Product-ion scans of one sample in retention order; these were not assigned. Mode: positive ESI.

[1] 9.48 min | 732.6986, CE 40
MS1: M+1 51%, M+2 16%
{59.0613, 100},{89.0603, 2},{301.7916, 9},{453.9783, 2}

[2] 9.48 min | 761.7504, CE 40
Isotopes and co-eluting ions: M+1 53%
{71.0866, 5},{88.1128, 100},{121.3009, 2},{301.8059, 3}

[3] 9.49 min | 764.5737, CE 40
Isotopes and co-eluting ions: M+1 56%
{60.0816, 9},{102.1283, 100}

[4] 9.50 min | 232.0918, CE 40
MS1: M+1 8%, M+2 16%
{74.0669, 7},{79.0261, 7},{126.0715, 8},{232.0924, 100}

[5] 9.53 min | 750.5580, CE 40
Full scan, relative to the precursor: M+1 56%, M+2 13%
{88.1128, 100}

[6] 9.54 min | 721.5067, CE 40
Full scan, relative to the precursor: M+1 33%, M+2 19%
{59.0612, 100},{166.1893, 2},{247.2933, 2},{301.7943, 3},{397.2747, 4},{529.5835, 2}

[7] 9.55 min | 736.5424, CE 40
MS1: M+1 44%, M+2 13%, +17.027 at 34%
{74.0973, 100},{86.0206, 3},{88.9103, 3},{103.0465, 3},{301.8013, 5},{326.0114, 3},{560.6667, 3},{579.3626, 3},{655.9472, 3}

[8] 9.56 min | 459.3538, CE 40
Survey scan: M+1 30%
{53.5409, 6},{59.0612, 100},{59.4350, 6},{145.1487, 6},{245.4742, 5},{301.7851, 16}

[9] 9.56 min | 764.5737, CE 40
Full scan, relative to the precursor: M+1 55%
{60.0816, 9},{102.1283, 100}

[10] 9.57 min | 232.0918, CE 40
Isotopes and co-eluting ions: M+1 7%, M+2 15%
{161.1258, 5},{186.0836, 5},{219.1991, 5},{232.0920, 100}

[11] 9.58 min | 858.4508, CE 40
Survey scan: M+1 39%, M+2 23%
{73.8937, 74},{156.1388, 75},{301.8049, 100},{370.8550, 72},{605.6632, 90}

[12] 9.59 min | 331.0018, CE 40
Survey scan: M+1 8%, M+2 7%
{69.0342, 4},{98.9849, 100},{113.0599, 22},{136.1329, 4},{176.9899, 11},{234.8703, 3},{301.7954, 6}

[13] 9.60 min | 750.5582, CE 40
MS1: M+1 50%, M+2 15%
{88.1128, 100}

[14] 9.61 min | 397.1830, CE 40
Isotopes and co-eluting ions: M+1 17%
{69.8900, 5},{139.0769, 5},{199.1291, 5},{259.1741, 6},{301.7816, 15},{301.8153, 6},{336.8578, 6},{397.1828, 100}

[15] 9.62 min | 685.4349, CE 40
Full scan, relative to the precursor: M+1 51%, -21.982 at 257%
{80.9482, 11},{91.0579, 10},{161.0971, 9},{270.7052, 9},{301.7972, 45},{685.4343, 100}

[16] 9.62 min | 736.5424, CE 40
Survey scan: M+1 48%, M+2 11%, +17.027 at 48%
{59.0613, 3},{62.9146, 3},{74.0973, 100},{327.0770, 4},{460.0875, 4},{634.7241, 4}

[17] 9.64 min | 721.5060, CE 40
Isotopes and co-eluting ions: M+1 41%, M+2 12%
{59.0612, 100},{127.1073, 2},{301.7718, 5},{301.8142, 5},{397.2766, 3}

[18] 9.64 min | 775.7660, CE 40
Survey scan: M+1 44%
{60.0818, 6},{85.1022, 9},{102.1284, 100},{418.6779, 3}

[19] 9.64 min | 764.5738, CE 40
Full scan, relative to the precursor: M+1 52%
{59.0613, 4},{60.0816, 9},{102.1283, 100}

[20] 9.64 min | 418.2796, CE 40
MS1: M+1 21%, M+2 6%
{73.9091, 10},{88.1128, 100},{301.7854, 35},{352.8539, 12}

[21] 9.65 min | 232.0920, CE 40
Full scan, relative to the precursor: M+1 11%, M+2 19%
{79.1023, 6},{97.8975, 6},{160.2083, 6},{232.0925, 100}

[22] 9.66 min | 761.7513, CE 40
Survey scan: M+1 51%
{71.0865, 4},{88.1128, 100},{243.9949, 4},{301.8027, 4},{370.0584, 3},{645.6894, 3}

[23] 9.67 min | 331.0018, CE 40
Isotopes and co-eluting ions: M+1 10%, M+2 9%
{51.0549, 3},{83.9800, 3},{98.9848, 100},{100.9891, 5},{113.0604, 20},{149.9087, 3},{174.9927, 4},{176.9896, 10},{218.9705, 3}

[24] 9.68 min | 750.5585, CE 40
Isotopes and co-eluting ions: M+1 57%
{88.1128, 100}

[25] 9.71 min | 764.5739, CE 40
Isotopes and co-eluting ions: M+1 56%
{59.0612, 3},{60.0817, 9},{102.1283, 100}

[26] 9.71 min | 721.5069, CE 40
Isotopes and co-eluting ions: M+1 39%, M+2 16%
{59.0613, 100},{301.7917, 2},{397.2730, 3}

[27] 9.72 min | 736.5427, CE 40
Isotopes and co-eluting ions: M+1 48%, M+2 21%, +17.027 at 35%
{57.0706, 4},{74.0973, 100},{102.0886, 3},{259.1966, 3},{327.0765, 3},{503.3831, 3},{510.4283, 3}

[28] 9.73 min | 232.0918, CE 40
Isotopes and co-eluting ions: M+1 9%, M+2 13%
{179.9215, 6},{232.0922, 100}

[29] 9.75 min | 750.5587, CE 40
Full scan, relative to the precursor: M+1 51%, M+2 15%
{88.1128, 100}

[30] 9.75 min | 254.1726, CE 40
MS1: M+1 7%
{88.8972, 10},{98.9848, 16},{194.1158, 100},{254.1727, 28}

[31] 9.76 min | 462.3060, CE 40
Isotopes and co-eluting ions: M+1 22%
{88.1128, 100},{99.0565, 10},{104.2171, 9},{121.3005, 11},{129.5078, 10},{301.7827, 17}

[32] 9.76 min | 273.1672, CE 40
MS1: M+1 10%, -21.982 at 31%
{52.3401, 7},{54.3971, 7},{66.6265, 8},{69.1932, 7},{75.1300, 7},{102.1286, 11},{106.6634, 8},{273.1672, 100}

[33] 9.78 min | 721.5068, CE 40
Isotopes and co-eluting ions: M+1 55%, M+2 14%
{59.0613, 100},{301.8098, 3},{397.2733, 3}

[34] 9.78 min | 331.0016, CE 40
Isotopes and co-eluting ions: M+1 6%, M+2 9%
{69.0344, 3},{89.0180, 3},{98.9849, 100},{109.9622, 3},{113.0603, 19},{150.9647, 3},{174.9932, 7},{176.9892, 12},{195.1330, 3},{267.8083, 3},{301.7782, 4},{301.8110, 3}

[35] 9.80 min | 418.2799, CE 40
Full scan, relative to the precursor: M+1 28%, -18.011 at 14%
{50.3107, 10},{65.9283, 10},{84.7383, 11},{88.1129, 100},{115.2420, 12},{152.4365, 10},{199.7221, 11},{301.7859, 15}

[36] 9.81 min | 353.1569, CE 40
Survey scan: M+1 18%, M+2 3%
{80.9485, 3},{154.1223, 3},{247.8159, 2},{301.7772, 4},{301.8080, 3},{342.2093, 2},{353.1575, 100}

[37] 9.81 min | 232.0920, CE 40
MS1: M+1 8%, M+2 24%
{61.0620, 5},{76.7661, 5},{107.4538, 4},{111.3502, 5},{147.5858, 5},{150.4482, 4},{162.3564, 5},{232.0925, 100}

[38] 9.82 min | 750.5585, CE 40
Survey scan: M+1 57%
{88.1128, 100}

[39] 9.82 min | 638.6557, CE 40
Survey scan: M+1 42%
{60.0819, 9},{75.8882, 5},{102.1283, 100},{184.0498, 5},{282.2796, 15},{301.8009, 6},{310.3110, 6},{392.1016, 4}

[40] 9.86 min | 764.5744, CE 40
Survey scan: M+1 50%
{60.0816, 9},{102.1283, 100}

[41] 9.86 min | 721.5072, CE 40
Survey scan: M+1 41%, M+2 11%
{59.0613, 100},{301.7982, 4}

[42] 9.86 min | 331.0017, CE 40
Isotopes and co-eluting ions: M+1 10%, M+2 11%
{98.9848, 100},{113.0604, 17},{174.9933, 4},{176.9904, 8},{232.1277, 3}

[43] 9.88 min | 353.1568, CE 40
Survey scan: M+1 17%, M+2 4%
{80.9489, 3},{154.1222, 4},{301.7826, 6},{353.1570, 100}

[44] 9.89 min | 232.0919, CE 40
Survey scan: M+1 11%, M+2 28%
{138.8385, 5},{150.0919, 5},{153.0867, 5},{156.9288, 6},{219.1642, 6},{232.0922, 100}

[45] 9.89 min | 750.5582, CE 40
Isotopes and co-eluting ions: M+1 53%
{88.1128, 100}

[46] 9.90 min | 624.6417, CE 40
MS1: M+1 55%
{59.0614, 16},{88.1128, 100},{282.2801, 7},{522.5619, 5}

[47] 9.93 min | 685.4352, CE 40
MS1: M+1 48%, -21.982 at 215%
{67.0479, 9},{211.9512, 11},{264.8604, 9},{301.7912, 14},{335.8860, 9},{391.1129, 12},{562.7464, 11},{655.8224, 10},{685.4355, 100}

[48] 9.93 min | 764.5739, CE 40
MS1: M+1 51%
{60.0817, 8},{102.1283, 100}

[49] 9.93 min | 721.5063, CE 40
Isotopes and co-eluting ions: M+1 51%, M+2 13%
{59.0613, 100},{301.7811, 3}

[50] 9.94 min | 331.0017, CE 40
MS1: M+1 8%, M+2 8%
{54.9418, 3},{66.9060, 3},{68.9758, 3},{69.0345, 3},{98.9848, 100},{113.0603, 16},{174.9939, 6},{176.9899, 9},{252.9958, 3},{301.7843, 5}

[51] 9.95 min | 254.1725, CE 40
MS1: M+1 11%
{98.9848, 9},{153.9753, 7},{194.1154, 100},{254.1735, 32}

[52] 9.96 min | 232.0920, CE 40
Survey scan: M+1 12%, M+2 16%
{135.8974, 6},{150.0926, 7},{171.1196, 6},{232.0919, 100}

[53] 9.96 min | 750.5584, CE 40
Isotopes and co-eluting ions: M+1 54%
{88.1128, 100}

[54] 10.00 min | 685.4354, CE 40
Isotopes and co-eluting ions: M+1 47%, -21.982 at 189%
{109.9350, 9},{301.7921, 17},{528.5729, 10},{614.0828, 10},{685.4337, 100}

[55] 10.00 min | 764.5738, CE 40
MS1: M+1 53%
{60.0816, 9},{102.1283, 100}

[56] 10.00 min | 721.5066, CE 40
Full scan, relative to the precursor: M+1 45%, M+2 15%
{59.0613, 100},{301.7724, 2},{301.8057, 2}

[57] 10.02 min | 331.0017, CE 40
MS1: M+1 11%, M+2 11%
{98.9848, 100},{102.1284, 3},{113.0604, 15},{174.9930, 6},{176.9895, 9},{234.1575, 3},{253.0291, 3},{301.7894, 8},{319.3807, 3}

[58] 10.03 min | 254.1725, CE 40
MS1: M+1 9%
{98.9844, 13},{194.1156, 100},{210.1186, 8},{254.1734, 31}

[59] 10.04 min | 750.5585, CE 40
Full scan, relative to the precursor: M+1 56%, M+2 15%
{88.1128, 100}

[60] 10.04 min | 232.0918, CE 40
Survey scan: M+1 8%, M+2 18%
{54.5839, 5},{64.9235, 5},{66.4700, 5},{69.8386, 5},{69.9873, 5},{82.3581, 5},{101.5369, 6},{140.3465, 5},{232.0924, 100}

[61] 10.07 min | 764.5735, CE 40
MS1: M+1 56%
{60.0816, 9},{102.1283, 100}

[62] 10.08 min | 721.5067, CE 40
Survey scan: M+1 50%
{59.0612, 100},{127.8378, 3},{279.3267, 3},{301.7947, 7}

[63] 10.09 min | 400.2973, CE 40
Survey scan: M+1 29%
{62.9101, 7},{78.9575, 7},{88.1128, 100},{301.7951, 13}

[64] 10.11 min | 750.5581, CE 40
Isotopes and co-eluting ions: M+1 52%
{88.1128, 100}

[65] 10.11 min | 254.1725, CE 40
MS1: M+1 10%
{98.9851, 12},{102.8522, 7},{128.9942, 8},{194.1155, 100},{254.1737, 26}

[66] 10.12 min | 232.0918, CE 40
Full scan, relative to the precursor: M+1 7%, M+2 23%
{64.3611, 4},{85.4859, 4},{101.0503, 4},{112.1200, 4},{232.0925, 100}

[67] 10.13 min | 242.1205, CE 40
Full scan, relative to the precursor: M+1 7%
{63.0547, 5},{103.1311, 6},{106.0657, 71},{182.0639, 10},{242.1208, 100}

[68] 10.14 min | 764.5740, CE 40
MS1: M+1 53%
{60.0816, 8},{102.1283, 100}

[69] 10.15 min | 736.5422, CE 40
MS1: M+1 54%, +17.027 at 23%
{57.0708, 4},{63.8883, 3},{74.0973, 100},{102.1286, 4},{115.1328, 3},{301.8024, 4},{327.0797, 4},{397.1095, 3},{439.2012, 4},{593.3083, 3},{641.6797, 3},{700.9442, 3}

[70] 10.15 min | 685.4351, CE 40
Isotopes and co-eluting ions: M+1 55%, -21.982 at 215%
{114.1252, 9},{220.1397, 8},{301.7999, 40},{685.4352, 100}

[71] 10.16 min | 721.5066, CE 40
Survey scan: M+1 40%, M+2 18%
{59.0613, 100},{301.7797, 2}

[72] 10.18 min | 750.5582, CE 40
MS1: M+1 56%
{88.1128, 100}

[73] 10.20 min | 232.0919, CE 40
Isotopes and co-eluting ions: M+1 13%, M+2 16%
{63.9382, 5},{81.8997, 4},{105.8836, 4},{232.0923, 100}

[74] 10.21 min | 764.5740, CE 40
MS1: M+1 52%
{60.0817, 9},{102.1283, 100}

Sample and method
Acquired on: Thermo Q Exactive HF hybrid Orbitrap
Run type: blank
Title: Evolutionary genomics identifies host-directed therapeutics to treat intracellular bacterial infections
